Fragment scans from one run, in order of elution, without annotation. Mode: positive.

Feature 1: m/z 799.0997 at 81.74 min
strong (>30%): 184.0725 429.0638
medium (5-30%): 100.1119 146.9814 195.0348 253.1389 314.9214 349.1373 361.1480 417.1281 462.1379 595.8788 647.5848 726.3485 739.5596

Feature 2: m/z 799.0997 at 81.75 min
strong (>30%): 739.5718 740.6865 780.7468 781.7146
medium (5-30%): 184.0261 411.2492 429.1785 525.4037 605.2030 615.5514 657.7811 667.3676 711.6433 737.8503 741.7327 755.6373 756.7972 763.8258

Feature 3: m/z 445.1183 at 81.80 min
strong (>30%): 100.1119 149.0441 313.1611 341.0163 359.0271
medium (5-30%): 123.0413 137.0573 179.1051 181.0830 183.0618 195.0975 197.0768 225.0412 237.1457 239.1256 253.1395 255.1188 371.2052

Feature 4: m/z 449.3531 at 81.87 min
strong (>30%): 141.0770 142.0796 289.1935 290.1890 291.1422 309.2597 431.3701
medium (5-30%): 85.1020 100.1157 143.1338 307.2609 308.2006 361.3813 389.2250 391.3644 430.5159 432.2975 433.1577

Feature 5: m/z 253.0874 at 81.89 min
strong (>30%): 108.9261 168.9832
medium (5-30%): 100.1117 116.9677 126.9366 132.9623 150.9729 195.0349 211.0298
weak (<5%): 109.1007 123.0800 123.1162 149.1320 177.1264 179.0668 195.0996 217.1572 235.1654

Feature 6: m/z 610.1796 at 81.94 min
strong (>30%): 285.0084 355.0683
medium (5-30%): 149.0442 221.0832 239.0936 266.9980 281.0498 283.2619 299.0605 344.9755 400.9827 415.0350 418.9932
weak (<5%): 100.1119 167.0544 225.0408 311.2915 373.0796

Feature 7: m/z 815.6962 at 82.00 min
strong (>30%): 183.9672
medium (5-30%): 630.5895 755.7289 797.8019
weak (<5%): 185.0018 573.5792 685.5518 741.6776 756.7552 757.6439 779.6917 796.9708 798.6500

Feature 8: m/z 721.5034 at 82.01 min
strong (>30%): 184.0724
medium (5-30%): 100.1121 123.0408 179.1033 185.0758 195.0961 311.1819 401.3226 557.3364
weak (<5%): 101.1128 266.9893 270.7276 533.1851 592.5885 718.0974

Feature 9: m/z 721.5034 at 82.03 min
strong (>30%): 661.4631 702.9386 703.6660
medium (5-30%): 184.0599 255.0643 517.3965 533.3802 547.3959 575.5552 589.4403 591.4877 633.4746 647.6130 663.5116 664.8329 665.5443 685.5022 704.6361

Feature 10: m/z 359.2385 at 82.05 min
strong (>30%): 299.1868 341.3679
medium (5-30%): 123.0482 137.1030 197.1541 211.0696 237.1459 255.2612 257.1757 271.1512 285.2264 301.3044 313.2664 314.2423 315.3501 317.2414 331.2517 342.3684

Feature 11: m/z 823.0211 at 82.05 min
strong (>30%): 184.0720 452.9734 640.5999
medium (5-30%): 95.0861 100.1118 146.9809 334.2961 350.8709 353.0421 368.8803 374.8489 523.4747 542.8810 549.4848 551.4991 577.5256 706.9192 764.5935

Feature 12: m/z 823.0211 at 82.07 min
strong (>30%): 549.5141 551.5114 629.0055 764.8269
medium (5-30%): 523.4955 563.4911 577.6107 629.6105 762.7911 763.6488 804.6355 805.6460
weak (<5%): 550.5558 627.7090 661.6250 723.5562 762.0719 787.5970

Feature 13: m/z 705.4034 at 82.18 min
strong (>30%): 184.0724 259.0638
medium (5-30%): 123.0407 125.0009 181.0817 195.0994 231.9155 252.0748 255.1187 299.6866 327.0772 335.1827 352.0914 411.1253 453.2169 469.3289 579.3616 595.6138

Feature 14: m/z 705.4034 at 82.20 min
strong (>30%): 259.0261 469.3559
medium (5-30%): 184.0486 579.3702 617.4904 631.4308 645.5643 687.6129
weak (<5%): 435.3557 445.3440 501.3903 531.5918 559.5033 587.5801 647.0093 669.7263 686.6296 688.4604

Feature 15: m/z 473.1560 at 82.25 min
strong (>30%): 195.0350 237.0821
medium (5-30%): 103.0749 116.9677 123.0411 209.0767 255.1192 267.1194 296.9400 341.1566 361.1563 417.2166
weak (<5%): 100.1120 181.0835 197.0782 281.1340 325.1624 399.2028

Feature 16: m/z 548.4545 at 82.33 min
strong (>30%): 449.4016 530.5075 531.4314
medium (5-30%): 306.1819 341.3999 343.1389 418.2263 448.3531 460.4633 475.3647 485.3209 488.3830 489.5964 490.7134 493.4037 512.2676 513.2169 529.7743

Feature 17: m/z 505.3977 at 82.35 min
strong (>30%): 487.4107
medium (5-30%): 269.2942 321.2072 333.0450 337.3096 345.3804 375.4242 443.4808 445.3192 447.1434 460.4160 488.4151
weak (<5%): 169.1306 283.1909 373.2437 391.1437 405.4547 496.3778

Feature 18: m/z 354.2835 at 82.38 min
strong (>30%): 103.0780 175.0724
medium (5-30%): 337.2754

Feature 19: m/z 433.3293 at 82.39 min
strong (>30%): 127.0610 141.0644 275.1266 289.0870 320.9012 322.9097
medium (5-30%): 85.0875 99.0699 148.9800 210.9133 293.1614 307.2648 318.9441 373.0139 415.4148 416.3225
weak (<5%): 274.0631 345.1857

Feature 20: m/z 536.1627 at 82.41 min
strong (>30%): 149.0442 281.0498 299.0605 415.0348
medium (5-30%): 167.0547 221.0834 223.0624 239.0938 326.9638 341.0164 344.9747 359.0270 476.8689
weak (<5%): 100.1117 147.0651 225.0421 355.0677 417.8560

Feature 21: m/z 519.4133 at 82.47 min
strong (>30%): 501.4451
medium (5-30%): 195.0535 253.3161 255.1675 281.1115 313.1563 387.2518 389.3191 419.4002 420.3533 431.4115 445.3228 459.3935 461.2665 474.3325 483.4515 502.3237 503.2604

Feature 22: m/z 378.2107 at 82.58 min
strong (>30%): 360.2325 361.1935
medium (5-30%): 100.1117 111.1116 113.0424 115.0200 123.0669 141.1151 279.1290 318.2142 319.1154 320.0474 333.2157 334.1756 336.1864 342.2180 343.2460 359.3468

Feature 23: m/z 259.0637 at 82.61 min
strong (>30%): 199.1456 217.1942 241.1705 242.1585
medium (5-30%): 137.1402 142.9812 145.1137 147.1393 156.8933 165.1930 177.1302 195.2520 198.2065 203.2281 215.1904 218.1740 223.2659 227.2614

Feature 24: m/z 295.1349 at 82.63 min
strong (>30%): 206.9671 237.0647 277.1469
medium (5-30%): 122.9930 137.0439 148.9743 177.0368 181.1742 221.0529 235.1397 249.2055 253.1396 259.1581 267.2759 278.1048
weak (<5%): 157.0928 179.1805 251.1512

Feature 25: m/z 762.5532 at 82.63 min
strong (>30%): 100.1118 184.0724
medium (5-30%): 495.2635 551.3257 607.3887
weak (<5%): 124.9994 185.0759 186.0770 663.4501

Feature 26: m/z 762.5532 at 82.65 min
strong (>30%): 663.4640
medium (5-30%): 183.9858 607.3693 744.6376
weak (<5%): 184.8651 507.1811 577.5610 621.5873 664.3717 702.5591 704.5243 726.8876 727.6315 743.5609 745.6299

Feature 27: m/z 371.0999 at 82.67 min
strong (>30%): 195.0350
medium (5-30%): 116.9676 268.9485 285.0084 310.9954
weak (<5%): 106.0858 118.9832 134.9778 149.0443 159.0143 161.0294 184.8549 192.8961 266.9981 299.0604 329.0063 353.0421 355.0679

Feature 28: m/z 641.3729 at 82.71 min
strong (>30%): 194.9982 283.2275 581.4460 622.6426 623.5738 624.5286
medium (5-30%): 405.4252 427.2871 447.4085 453.3268 469.4654 511.4045 553.2054 567.4957 578.6012 583.4800 605.4299 606.4989

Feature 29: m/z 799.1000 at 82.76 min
strong (>30%): 738.7804 739.7164 740.6598 780.7722 781.7400
medium (5-30%): 184.0494 429.0756 593.4594 605.1749 657.6644 669.3175 711.4061 736.7064 741.5903 754.6924 755.6514 756.7329 763.7642

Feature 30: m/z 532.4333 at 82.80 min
strong (>30%): 433.3370 514.4453 515.3531
medium (5-30%): 401.3696 402.3106 445.3573 472.4251 474.2942 475.3292 487.3947
weak (<5%): 444.1841 447.0027 458.4952 473.3978 489.4090 496.3188 497.3607 516.2360

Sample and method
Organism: Mus musculus
Mass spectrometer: LTQ Orbitrap Velos Pro
Material: lung
Method: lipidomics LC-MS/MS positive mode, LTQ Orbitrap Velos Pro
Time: 2 days
Data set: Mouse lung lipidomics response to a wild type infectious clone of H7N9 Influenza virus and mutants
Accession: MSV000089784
